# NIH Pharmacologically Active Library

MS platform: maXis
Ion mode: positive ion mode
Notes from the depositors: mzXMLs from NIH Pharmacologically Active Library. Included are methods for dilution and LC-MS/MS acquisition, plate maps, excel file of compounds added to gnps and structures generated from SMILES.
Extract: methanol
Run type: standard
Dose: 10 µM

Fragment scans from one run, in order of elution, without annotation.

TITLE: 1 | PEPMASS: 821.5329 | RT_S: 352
ProductMz|intensity
369.212|0.02
422.331|0.02
507.772|0.04
537.393|1.00
538.397|0.33
539.392|0.14
540.401|0.03

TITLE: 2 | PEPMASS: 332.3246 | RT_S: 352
ProductMz|intensity
61.998|0.51
91.054|0.92
121.027|0.74
135.072|0.65
149.091|0.60
154.014|0.51
163.864|0.50
188.870|0.67
192.180|0.55
202.117|0.52
212.938|0.44
231.069|0.45
240.264|0.79
240.272|1.00
241.283|0.81
242.275|0.43
254.067|0.51
270.145|0.57
285.164|0.49
292.947|0.48
308.166|0.51
326.887|0.43

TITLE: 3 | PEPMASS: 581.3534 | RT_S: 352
ProductMz|intensity
155.075|0.65
170.933|0.69
171.050|0.55
172.059|0.60
187.080|0.64
199.098|0.68
201.007|0.54
215.092|1.00
224.204|0.51
242.956|0.54
262.089|0.56
264.139|0.51
296.175|0.58
297.094|0.58
297.238|0.55
299.176|0.55
307.144|0.96
307.175|0.61
318.045|0.62
389.774|0.54
509.271|0.55
524.338|0.58

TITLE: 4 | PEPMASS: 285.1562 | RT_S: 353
ProductMz|intensity
44.905|0.07
95.029|0.07
95.048|0.09
95.073|0.08
115.048|0.08
117.051|0.07
117.068|0.13
119.087|0.07
128.039|0.07
128.061|0.08
131.086|0.09
132.089|0.11
133.103|0.09
145.091|0.07
147.115|0.25
148.118|0.09
173.035|1.00
185.118|0.16
196.127|0.08
200.939|0.08
212.143|0.10
229.099|0.13

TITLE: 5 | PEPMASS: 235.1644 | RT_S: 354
ProductMz|intensity
106.062|0.40
121.023|0.37
123.045|0.28
143.075|0.43
149.091|0.39
179.104|1.00
213.071|0.31
221.124|0.31
235.165|0.23

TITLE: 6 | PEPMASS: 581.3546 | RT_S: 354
ProductMz|intensity
128.955|0.75
144.069|1.00
191.034|0.64
210.063|0.89
219.019|0.61
223.870|0.66
242.954|0.95
250.933|0.63
253.135|0.98
261.838|0.64
275.160|0.70
296.151|0.79
323.177|0.64
331.187|0.68
332.221|0.64
363.803|0.79
397.931|0.79
437.189|0.75
445.106|0.77
450.025|0.79
458.816|0.61
581.363|0.80

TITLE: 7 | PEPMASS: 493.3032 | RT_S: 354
ProductMz|intensity
82.986|0.78
132.995|0.78
155.068|0.61
183.110|0.66
197.929|0.76
200.973|0.68
201.075|0.78
218.889|0.75
223.061|0.66
253.012|0.63
276.158|0.69
283.214|1.00
284.271|0.88
301.166|0.71
306.182|0.69
322.183|0.81
345.790|0.69
347.840|0.92
369.995|0.75
381.200|0.64
391.017|0.75
400.054|0.78

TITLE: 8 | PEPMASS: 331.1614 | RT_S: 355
ProductMz|intensity
91.051|0.55
93.039|0.33
94.036|0.23
109.067|0.31
121.061|0.27
123.116|0.24
128.016|0.23
130.076|0.41
149.097|0.65
174.903|0.24
187.014|0.80
198.890|0.30
206.945|0.34
214.871|0.33
218.995|0.26
219.042|1.00
220.043|0.26
237.113|0.22
240.268|0.22
241.065|0.24
253.021|0.32
275.103|0.28

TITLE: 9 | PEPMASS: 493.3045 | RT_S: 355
ProductMz|intensity
111.906|0.62
127.036|0.73
139.975|0.62
140.147|0.59
155.073|0.63
169.103|0.83
199.087|0.81
200.150|0.95
216.118|0.68
235.254|0.63
246.904|0.59
255.977|0.68
259.072|0.63
330.185|1.00
333.110|0.68
347.024|0.63
347.128|0.59
351.103|0.65
371.129|0.76
372.879|1.00
381.181|0.78
481.236|0.70

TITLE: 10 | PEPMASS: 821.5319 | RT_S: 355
ProductMz|intensity
156.048|0.20
163.872|0.21
206.030|0.22
208.974|0.20
210.950|0.26
237.098|0.25
323.216|0.27
343.772|0.18
353.184|0.18
359.077|0.20
381.954|0.20
394.915|0.18
437.717|0.17
459.856|0.21
496.954|0.24
537.393|1.00
537.547|0.28
538.390|0.74
538.399|0.59
539.419|0.23
541.397|0.17
730.366|0.18

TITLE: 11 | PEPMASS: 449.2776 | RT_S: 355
ProductMz|intensity
98.036|0.65
103.045|0.51
146.098|0.61
156.083|0.78
163.113|0.57
164.961|0.67
171.060|0.67
226.035|0.70
228.931|1.00
231.099|0.62
319.121|0.51
337.154|0.58
340.896|0.71
341.231|0.51
352.342|0.55
353.157|0.81
373.845|0.55
380.761|0.68
411.270|0.57
430.093|0.55
435.318|0.75
447.297|0.57

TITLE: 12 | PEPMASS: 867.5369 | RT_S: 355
ProductMz|intensity
129.990|0.18
352.140|0.13
352.174|0.19
353.150|0.30
356.265|0.14
357.209|0.13
364.962|0.16
394.330|0.12
407.183|0.12
425.174|0.18
536.947|0.13
537.391|1.00
538.395|0.41
540.416|0.12
541.397|0.13
544.384|0.14
578.813|0.14
648.209|0.15
654.086|0.14
767.578|0.14
773.529|0.12
863.624|0.12

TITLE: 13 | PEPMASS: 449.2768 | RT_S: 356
ProductMz|intensity
111.042|0.43
117.994|0.36
123.116|0.43
125.103|0.43
128.063|0.37
162.897|0.36
192.910|0.51
214.171|0.37
225.018|0.38
240.062|0.36
269.984|0.40
282.066|0.48
319.321|0.48
335.209|0.52
347.851|0.41
348.293|0.54
357.863|0.54
359.246|0.45
377.204|0.39
387.157|0.57
410.092|0.48
449.283|1.00

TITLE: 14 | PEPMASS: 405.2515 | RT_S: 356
ProductMz|intensity
45.915|0.70
96.079|0.60
133.060|1.00
133.943|0.67
148.060|0.70
151.157|0.87
163.037|0.50
175.074|0.58
183.989|0.77
184.886|0.52
185.116|0.60
202.092|0.57
212.157|0.62
217.003|0.87
248.206|0.62
317.172|0.58
321.822|0.88
324.230|0.57
327.669|0.73
368.873|0.52
400.726|0.77
401.157|0.62

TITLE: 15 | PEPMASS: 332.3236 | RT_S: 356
ProductMz|intensity
91.062|0.59
129.151|0.48
142.079|0.37
146.052|0.46
155.877|0.35
159.099|0.41
182.085|0.42
187.065|0.37
197.022|0.49
229.140|0.43
231.109|0.48
240.262|0.85
241.287|0.37
244.168|0.48
261.072|0.39
270.193|0.44
270.226|0.47
284.925|0.53
286.208|1.00
314.212|0.99
315.215|0.39
316.241|0.43

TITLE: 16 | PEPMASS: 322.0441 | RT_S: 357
ProductMz|intensity
107.079|0.25
132.832|0.21
133.064|0.19
159.059|0.26
170.122|0.22
170.886|0.27
177.917|0.26
181.018|0.25
196.107|0.26
199.043|0.41
200.029|0.23
214.058|0.23
224.165|0.21
235.058|0.22
247.027|0.30
259.027|0.23
266.022|0.46
267.031|1.00
268.031|0.23
277.094|0.23
284.297|0.24
295.124|0.22

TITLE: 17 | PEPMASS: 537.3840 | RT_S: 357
ProductMz|intensity
115.076|0.63
132.981|0.47
171.070|0.61
204.046|0.43
208.132|0.51
216.983|0.60
262.950|0.44
278.757|0.56
284.277|0.43
297.931|0.61
301.975|0.72
308.005|0.46
318.208|0.52
327.881|0.47
355.998|0.53
357.148|0.43
369.202|1.00
379.763|0.46
385.171|0.55
386.163|0.55
414.136|0.44
519.087|0.45

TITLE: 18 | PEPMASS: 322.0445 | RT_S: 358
ProductMz|intensity
136.959|0.23
161.058|0.30
190.936|0.27
196.115|0.27
199.043|0.65
202.964|0.28
203.044|0.23
210.124|0.25
212.897|0.29
218.892|0.36
222.983|0.31
223.055|0.29
223.117|0.34
228.907|0.30
235.064|0.26
236.994|0.34
256.120|0.24
260.031|0.29
267.031|1.00
268.039|0.58
269.027|0.31
274.041|0.28

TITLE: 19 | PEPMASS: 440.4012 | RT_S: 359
ProductMz|intensity
82.987|0.02
95.084|0.05
102.091|0.19
109.104|0.03
111.078|0.02
123.116|0.03
128.105|0.04
135.025|0.02
173.938|0.02
283.261|1.00
284.267|0.20
286.274|0.02
300.287|0.13
302.310|0.02
340.321|0.60
341.323|0.18
342.325|0.02
384.345|0.02
440.405|0.15

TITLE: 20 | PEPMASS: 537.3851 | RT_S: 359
ProductMz|intensity
92.057|0.79
129.987|0.83
143.018|0.79
147.115|0.67
151.132|0.67
156.023|0.77
163.816|0.73
184.127|0.73
212.917|0.69
235.012|0.67
243.140|0.88
281.045|0.79
294.164|0.77
299.180|0.69
307.014|0.81
315.169|0.88
324.864|0.79
369.197|1.00
371.205|0.71
377.142|0.71
443.784|0.75
451.656|0.73

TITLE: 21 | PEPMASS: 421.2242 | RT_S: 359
ProductMz|intensity
46.019|0.29
85.111|0.36
95.079|0.36
141.094|0.34
146.981|1.00
147.985|0.29
160.957|0.39
167.041|0.28
197.990|0.36
202.106|0.30
220.973|0.38
222.045|0.32
222.072|0.31
246.922|0.33
249.962|0.36
284.270|0.42
317.218|0.32
319.104|0.36
321.146|0.42
407.147|0.29
419.184|0.32
421.229|0.68

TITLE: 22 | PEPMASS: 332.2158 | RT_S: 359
ProductMz|intensity
91.057|0.38
121.106|0.33
133.106|0.39
147.061|0.25
162.139|0.33
173.076|0.26
176.111|0.30
211.859|0.36
230.150|0.30
243.156|0.32
244.176|0.32
270.185|0.65
271.193|0.39
272.195|0.49
277.071|0.29
286.209|0.71
312.905|0.34
314.163|0.27
314.213|1.00
315.223|0.29
324.212|0.26
328.209|0.30

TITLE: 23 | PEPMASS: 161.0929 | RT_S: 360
ProductMz|intensity
48.919|0.19
50.984|0.20
91.009|0.22
92.949|0.18
103.053|0.53
105.068|0.42
107.048|0.17
115.054|0.53
120.920|0.17
121.064|1.00
127.052|0.31
127.908|0.19
128.023|0.24
128.067|0.37
129.074|0.18
131.048|0.27
132.048|0.19
144.072|0.19
145.003|0.19
145.063|0.44
146.072|0.27
161.093|0.36

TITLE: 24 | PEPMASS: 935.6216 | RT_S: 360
ProductMz|intensity
145.063|0.34
226.948|0.28
257.058|0.28
313.179|0.33
326.700|0.28
333.143|0.29
337.209|0.37
367.030|0.27
390.017|0.33
417.379|0.35
419.177|1.00
420.180|0.70
420.227|0.28
421.193|0.33
421.233|0.50
422.242|0.33
435.110|0.35
524.872|0.28
537.386|0.47
537.431|0.31
538.401|0.30
781.933|0.34

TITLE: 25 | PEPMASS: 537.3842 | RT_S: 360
ProductMz|intensity
104.091|0.93
139.987|0.75
162.979|0.87
169.191|0.76
201.880|0.80
213.891|0.89
216.985|0.85
221.035|0.98
235.113|1.00
252.990|0.75
265.208|0.80
277.098|0.78
277.194|0.84
293.178|0.76
315.134|0.78
371.217|0.78
394.942|0.76
413.805|0.96
452.003|0.78
459.882|0.85
498.264|0.78
518.752|0.76

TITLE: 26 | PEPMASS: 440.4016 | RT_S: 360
ProductMz|intensity
89.056|0.07
96.025|0.06
102.091|0.28
104.091|0.07
106.965|0.06
124.119|0.06
138.131|0.07
160.962|0.07
177.166|0.07
207.266|0.08
216.956|0.06
235.061|0.06
235.162|0.06
239.233|0.06
283.264|1.00
284.265|0.17
285.271|0.08
293.093|0.06
301.283|0.08
340.318|0.96
341.326|0.20
342.325|0.09

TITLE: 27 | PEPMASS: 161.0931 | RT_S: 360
ProductMz|intensity
96.950|0.19
99.086|0.23
103.056|0.25
105.067|0.33
106.076|0.27
115.052|0.17
117.070|0.35
121.062|0.47
121.911|0.27
122.071|0.22
127.054|0.20
128.059|0.31
130.067|0.20
131.049|1.00
132.056|0.27
141.070|0.24
142.072|0.18
145.063|0.87
145.089|0.16
146.071|0.35
147.076|0.22
161.096|0.35

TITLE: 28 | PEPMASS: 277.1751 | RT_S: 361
ProductMz|intensity
68.906|0.22
91.862|0.17
103.055|0.18
105.076|0.21
107.044|0.16
117.065|0.20
119.084|0.18
123.114|0.16
129.067|0.17
131.070|0.23
131.095|0.22
144.093|0.20
159.119|0.18
160.077|0.17
162.136|0.17
173.089|0.19
179.109|0.56
201.124|0.18
217.159|0.26
217.983|0.18
221.117|0.53
235.168|1.00

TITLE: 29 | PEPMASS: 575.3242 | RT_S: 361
ProductMz|intensity
114.931|0.24
121.970|0.29
172.103|0.35
203.109|0.32
241.114|0.33
247.026|0.29
277.179|0.28
277.220|0.32
279.968|0.35
287.083|0.31
299.166|1.00
300.157|0.33
301.176|0.24
302.137|0.27
315.134|0.36
316.907|0.31
321.130|0.34
331.162|0.30
333.149|0.27
333.183|0.24
344.832|0.36
534.381|0.39

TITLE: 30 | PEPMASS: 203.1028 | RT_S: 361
ProductMz|intensity
45.972|0.28
103.060|0.20
105.071|0.64
105.092|0.24
115.057|0.25
116.058|0.25
117.070|0.27
121.067|0.39
128.065|0.21
129.072|0.20
131.047|0.31
131.083|0.33
132.053|0.22
133.103|0.19
145.062|1.00
146.072|0.60
157.072|0.22
159.079|0.21
161.094|0.66
162.102|0.37
168.090|0.19
174.062|0.22

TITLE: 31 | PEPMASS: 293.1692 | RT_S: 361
ProductMz|intensity
48.997|0.41
85.009|0.46
97.065|0.47
105.065|0.41
111.044|0.77
111.078|0.41
125.058|0.40
134.074|0.45
145.065|0.50
161.095|0.41
163.033|0.41
163.106|0.46
176.087|0.47
177.089|0.66
181.050|1.00
191.106|0.71
192.106|0.44
195.098|0.81
209.119|0.91
210.126|0.50
219.117|0.55
251.134|0.43

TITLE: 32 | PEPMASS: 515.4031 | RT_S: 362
ProductMz|intensity
103.023|0.40
105.003|0.78
110.973|0.40
114.969|0.35
115.020|0.66
115.865|0.35
116.103|0.38
143.015|1.00
144.011|0.38
154.051|0.36
165.097|0.42
207.045|0.35
215.072|0.38
215.098|0.36
249.120|0.37
289.899|0.38
297.852|0.36
382.223|0.37
450.975|0.35
455.161|0.35
513.290|0.45
513.502|0.34

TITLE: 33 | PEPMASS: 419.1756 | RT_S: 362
ProductMz|intensity
109.100|0.70
173.060|0.58
188.146|0.55
189.069|0.45
189.163|0.58
192.078|0.56
204.023|0.43
207.074|0.69
207.134|0.49
207.836|0.45
211.158|0.62
240.009|0.40
260.140|0.48
268.166|0.62
276.217|0.40
281.088|0.88
285.083|0.49
285.115|1.00
297.080|0.55
327.237|0.61
356.134|0.40
376.343|0.44

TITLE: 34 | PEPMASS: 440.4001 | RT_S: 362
ProductMz|intensity
102.094|0.42
157.109|0.44
173.084|0.54
181.221|0.39
185.079|0.33
202.109|0.47
209.150|0.50
223.109|0.33
232.860|0.38
244.116|0.42
283.263|1.00
284.265|0.33
288.910|0.43
293.124|0.52
309.034|0.44
326.319|0.38
340.322|0.92
341.318|0.65
351.226|0.43
352.305|0.37
359.247|0.33
369.103|0.33

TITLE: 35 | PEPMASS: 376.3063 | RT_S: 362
ProductMz|intensity
81.939|0.22
102.089|1.00
102.116|0.24
122.102|0.30
123.115|0.46
128.109|0.31
135.113|0.24
145.051|0.31
162.073|0.28
178.930|0.20
197.960|0.21
199.967|0.23
202.106|0.56
270.966|0.21
285.201|0.22
302.196|0.36
304.793|0.24
311.292|0.52
312.291|0.47
324.218|0.21
368.352|0.63
369.358|0.57

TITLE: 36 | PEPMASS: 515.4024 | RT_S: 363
ProductMz|intensity
97.101|0.19
105.001|0.40
106.002|0.20
115.018|0.63
133.033|0.16
143.016|1.00
144.021|0.22
145.005|0.16
145.099|0.19
156.001|0.15
161.028|0.32
175.889|0.18
176.145|0.34
185.119|0.18
189.848|0.21
215.183|0.15
242.914|0.19
283.148|0.18
311.943|0.16
348.018|0.17
363.189|0.17
512.317|0.20

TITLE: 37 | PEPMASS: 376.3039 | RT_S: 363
ProductMz|intensity
102.090|0.64
103.997|0.29
123.119|0.21
128.106|0.26
145.048|0.26
151.150|0.19
165.891|0.28
195.147|0.22
202.110|0.28
203.172|0.20
219.107|0.19
222.978|0.22
227.116|0.30
233.070|0.20
235.272|0.21
284.180|0.22
302.182|0.21
311.293|1.00
312.291|0.34
320.200|0.26
329.867|0.22
368.349|0.39

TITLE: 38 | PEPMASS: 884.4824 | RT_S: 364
ProductMz|intensity
132.986|0.15
133.984|0.20
219.181|0.18
232.074|0.19
301.201|0.21
302.082|0.16
325.967|0.16
330.250|0.15
350.846|0.18
366.147|0.20
369.218|0.16
371.233|0.17
373.152|0.18
467.417|0.15
537.394|1.00
538.327|0.17
538.394|0.42
539.420|0.17
539.686|0.15
599.212|0.20
813.781|0.20
815.487|0.18

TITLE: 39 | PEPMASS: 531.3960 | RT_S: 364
ProductMz|intensity
105.003|0.44
143.023|0.53
159.064|0.48
191.940|0.59
198.949|0.51
216.982|0.52
218.157|0.53
218.939|0.53
273.202|0.52
287.086|0.37
291.236|0.36
293.929|0.42
325.870|0.52
329.206|1.00
354.176|0.42
358.945|0.35
359.927|0.42
375.116|0.35
419.171|0.43
428.056|0.42
465.268|0.47
500.355|0.49

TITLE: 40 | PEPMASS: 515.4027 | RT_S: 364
ProductMz|intensity
73.044|0.15
89.006|0.18
97.102|0.14
105.001|0.20
109.998|0.14
115.020|0.51
119.012|0.14
133.029|0.26
142.851|0.15
142.982|0.16
143.016|1.00
148.004|0.14
162.032|0.13
216.988|0.14
237.018|0.16
296.888|0.14
314.922|0.18
323.016|0.13
328.166|0.14
331.770|0.14
407.199|0.14
482.961|0.19

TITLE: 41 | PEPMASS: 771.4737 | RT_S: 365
ProductMz|intensity
199.095|0.09
200.099|0.09
216.985|0.09
229.956|0.09
244.128|0.09
262.108|0.08
271.907|0.09
287.140|0.09
292.912|0.09
301.902|0.09
353.239|0.08
357.152|0.08
391.197|0.10
413.286|0.08
419.851|0.08
463.748|0.08
479.203|0.08
482.786|0.10
514.774|0.11
529.633|0.09
537.381|0.10
771.479|1.00

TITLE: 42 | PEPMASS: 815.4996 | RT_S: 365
ProductMz|intensity
287.147|0.15
291.229|0.19
297.921|0.14
301.131|0.17
305.165|0.19
311.740|0.13
344.869|0.15
348.155|0.19
376.191|0.15
391.189|0.15
465.799|0.17
510.165|0.16
537.265|0.17
537.387|1.00
538.389|0.18
539.397|0.13
540.360|0.15
544.860|0.14
557.742|0.15
596.359|0.27
664.880|0.15
730.406|0.15

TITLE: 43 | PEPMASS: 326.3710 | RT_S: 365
ProductMz|intensity
110.975|0.24
121.027|0.23
145.122|0.31
146.090|0.25
153.000|0.24
160.927|0.21
160.962|0.32
161.088|0.30
162.897|0.20
178.940|0.19
181.943|0.25
184.208|0.24
185.209|0.27
186.220|0.31
187.229|0.23
199.998|0.36
210.124|0.20
215.124|0.28
234.997|0.28
251.999|0.21
261.010|0.24
326.372|1.00

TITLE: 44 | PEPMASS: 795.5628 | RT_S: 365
ProductMz|intensity
121.101|0.15
123.118|0.18
175.092|0.16
198.957|0.14
281.168|0.14
287.872|0.16
289.150|0.14
334.764|0.19
335.158|0.19
407.263|0.20
417.477|0.13
456.797|0.19
537.269|0.18
537.391|1.00
538.397|0.47
538.520|0.13
539.385|0.40
539.430|0.13
576.291|0.20
604.372|0.16
684.078|0.14
734.977|0.13

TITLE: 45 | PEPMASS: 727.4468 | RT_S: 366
ProductMz|intensity
141.089|0.06
199.095|0.06
213.109|0.06
226.978|0.05
227.965|0.05
246.903|0.06
328.112|0.06
374.999|0.06
400.866|0.05
407.215|0.06
408.831|0.06
413.258|0.05
413.444|0.05
430.030|0.06
435.201|0.06
458.968|0.08
463.258|0.07
537.398|0.05
574.138|0.05
601.312|0.05
635.732|0.08
727.458|1.00

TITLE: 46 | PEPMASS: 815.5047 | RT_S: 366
ProductMz|intensity
186.000|0.16
271.143|0.14
287.150|0.12
294.929|0.14
297.224|0.13
303.141|0.14
309.180|0.15
335.136|0.12
464.275|0.11
473.226|0.14
509.252|0.16
530.747|0.12
537.395|0.50
538.401|0.22
539.361|0.12
539.398|0.20
540.407|0.12
581.809|0.12
609.584|0.12
649.217|0.12
768.327|0.16
815.510|1.00

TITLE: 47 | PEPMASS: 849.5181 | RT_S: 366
ProductMz|intensity
117.085|0.04
157.159|0.03
187.063|0.03
275.090|0.04
334.728|0.04
335.126|0.13
336.135|0.07
410.079|0.03
451.820|0.04
480.794|0.04
511.177|0.04
536.038|0.04
536.771|0.06
537.159|0.05
537.290|0.03
537.394|1.00
537.527|0.03
538.393|0.37
538.483|0.04
539.394|0.08
540.392|0.04
652.843|0.04

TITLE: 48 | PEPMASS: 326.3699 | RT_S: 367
ProductMz|intensity
86.078|0.61
116.930|1.00
147.151|0.65
154.001|0.52
158.880|0.61
160.977|0.67
162.077|0.58
164.969|0.84
175.140|0.77
186.213|0.74
189.113|0.59
195.149|0.61
200.959|0.61
204.959|0.71
214.252|0.49
214.981|0.67
226.163|0.45
229.121|0.55
233.076|0.75
238.983|0.49
308.243|0.80
315.130|0.54

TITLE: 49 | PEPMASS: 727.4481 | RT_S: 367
ProductMz|intensity
107.111|0.04
159.061|0.05
163.113|0.05
199.092|0.04
200.088|0.07
215.089|0.04
244.133|0.04
258.160|0.04
259.111|0.04
265.289|0.05
287.142|0.08
315.151|0.04
331.176|0.07
332.946|0.04
347.176|0.04
389.220|0.04
437.217|0.04
453.023|0.05
548.856|0.05
561.735|0.04
642.329|0.06
727.459|1.00

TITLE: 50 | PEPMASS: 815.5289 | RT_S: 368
ProductMz|intensity
301.141|0.07
537.394|1.00
538.394|0.39
539.396|0.10
540.390|0.04
815.518|0.03

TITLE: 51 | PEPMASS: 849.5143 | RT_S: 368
ProductMz|intensity
151.051|0.12
202.129|0.11
251.204|0.10
301.131|0.12
315.141|0.15
324.093|0.11
335.121|0.26
336.102|0.10
365.803|0.10
374.903|0.10
381.122|0.12
413.222|0.10
461.518|0.13
537.393|1.00
538.396|0.44
539.382|0.26
540.395|0.16
544.792|0.11
554.405|0.12
554.653|0.12
578.319|0.10
808.005|0.24

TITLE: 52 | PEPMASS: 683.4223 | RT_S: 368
ProductMz|intensity
111.044|0.49
133.064|0.38
155.065|0.76
171.060|0.49
199.090|0.48
214.113|0.42
331.171|0.41
345.250|0.39
376.203|0.40
405.161|0.50
405.195|0.39
414.809|0.40
421.227|0.44
423.292|0.42
435.230|0.40
463.249|0.49
490.250|0.48
504.396|0.39
597.320|1.00
598.320|0.70
607.341|0.39
637.420|0.41

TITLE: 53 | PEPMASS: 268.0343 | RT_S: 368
ProductMz|intensity
127.013|0.27
155.064|0.24
161.867|0.35
161.910|0.27
167.078|0.24
167.083|0.31
195.135|0.33
198.042|0.25
199.042|1.00
201.032|0.24
201.060|0.29
204.060|0.25
216.063|0.29
223.061|0.29
235.059|0.65
242.281|0.29
246.020|0.27
247.027|0.56
248.032|0.39
250.041|0.25
252.141|0.28
266.165|0.34

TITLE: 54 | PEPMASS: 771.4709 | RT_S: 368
ProductMz|intensity
113.137|0.24
214.926|0.19
220.937|0.17
243.140|0.19
247.204|0.16
287.157|0.16
297.069|0.28
309.902|0.18
334.910|0.20
345.176|0.16
361.192|0.20
387.854|0.22
401.013|0.18
426.829|0.16
478.232|0.21
494.375|0.16
495.422|0.19
546.783|0.18
601.386|0.18
641.446|0.19
769.863|0.25
771.481|1.00

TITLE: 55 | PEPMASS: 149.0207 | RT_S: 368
ProductMz|intensity
105.952|0.42
106.006|0.10
121.028|1.00
122.032|0.36
134.090|0.36

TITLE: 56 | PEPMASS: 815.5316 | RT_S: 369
ProductMz|intensity
301.142|0.05
537.394|1.00
538.395|0.41
539.392|0.13
540.397|0.03

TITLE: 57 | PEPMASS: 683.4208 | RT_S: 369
ProductMz|intensity
162.925|0.35
165.087|0.37
186.090|0.34
199.107|0.36
242.145|0.35
243.123|0.66
262.092|0.40
283.259|0.34
306.167|0.36
320.092|0.52
330.170|0.36
358.895|0.34
399.810|0.36
419.228|0.56
435.222|0.60
461.317|0.35
597.313|1.00
597.682|0.35
598.305|0.50
599.317|0.37
641.179|0.42
680.466|0.45

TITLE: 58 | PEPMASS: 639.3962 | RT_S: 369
ProductMz|intensity
111.044|0.33
126.028|0.34
156.074|0.51
186.091|0.35
188.110|0.38
202.106|0.49
215.111|0.40
244.120|0.33
247.125|0.33
261.034|0.37
301.134|0.57
303.143|0.39
306.289|0.33
327.996|0.34
331.205|0.33
361.189|0.72
375.201|0.69
387.185|0.33
391.195|0.44
537.371|0.33
553.299|1.00
636.405|0.49

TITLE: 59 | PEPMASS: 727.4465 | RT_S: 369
ProductMz|intensity
133.087|0.72
176.978|0.47
200.065|0.54
213.109|0.46
224.899|0.72
227.116|0.54
259.011|0.50
271.146|0.53
272.912|0.46
283.204|0.49
287.147|0.55
301.138|0.67
303.894|0.60
385.179|0.85
399.190|0.59
401.364|0.50
479.229|0.49
500.078|0.63
507.269|0.56
554.939|0.46
601.322|1.00
669.420|0.54

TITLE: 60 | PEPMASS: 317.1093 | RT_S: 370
ProductMz|intensity
84.057|0.39
118.069|0.46
119.162|0.45
126.948|0.80
131.037|0.39
144.963|1.00
162.972|0.48
166.008|0.41
180.124|0.42
199.070|0.48
200.860|0.40
216.159|0.39
216.984|0.49
221.112|0.42
234.996|0.56
235.066|0.40
244.165|0.44
260.054|0.42
261.174|0.57
262.037|0.40
275.120|0.52
297.165|0.46

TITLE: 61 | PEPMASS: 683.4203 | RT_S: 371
ProductMz|intensity
111.044|0.70
133.071|0.83
141.061|0.75
170.090|0.75
183.037|0.70
225.054|0.77
253.011|0.65
283.258|0.68
298.987|0.65
323.982|0.74
326.883|0.65
332.046|0.70
340.318|1.00
398.089|0.65
426.324|0.65
429.956|0.64
484.502|0.91
545.959|0.75
664.295|0.68
665.440|0.74
679.935|0.75
680.451|0.68

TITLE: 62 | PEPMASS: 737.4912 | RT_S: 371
ProductMz|intensity
105.873|0.46
161.018|0.59
243.056|0.62
255.929|0.53
295.199|0.50
301.169|0.60
310.035|0.47
314.050|0.58
327.013|0.54
333.204|0.46
338.145|0.53
385.170|1.00
401.169|0.59
403.190|0.65
426.336|0.80
444.010|0.45
460.262|0.59
466.960|0.50
484.305|0.68
500.309|0.65
513.867|0.65
537.417|0.54

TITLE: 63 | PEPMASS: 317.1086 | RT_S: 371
ProductMz|intensity
48.905|0.28
110.976|0.38
116.986|0.29
144.961|1.00
159.071|0.26
162.975|0.27
163.009|0.26
178.895|0.27
182.096|0.26
185.116|0.29
198.127|0.24
200.973|0.24
202.086|0.25
216.991|0.24
218.118|0.25
225.162|0.26
242.892|0.27
249.085|0.26
258.144|0.27
260.061|0.30
262.060|0.24
276.151|0.27
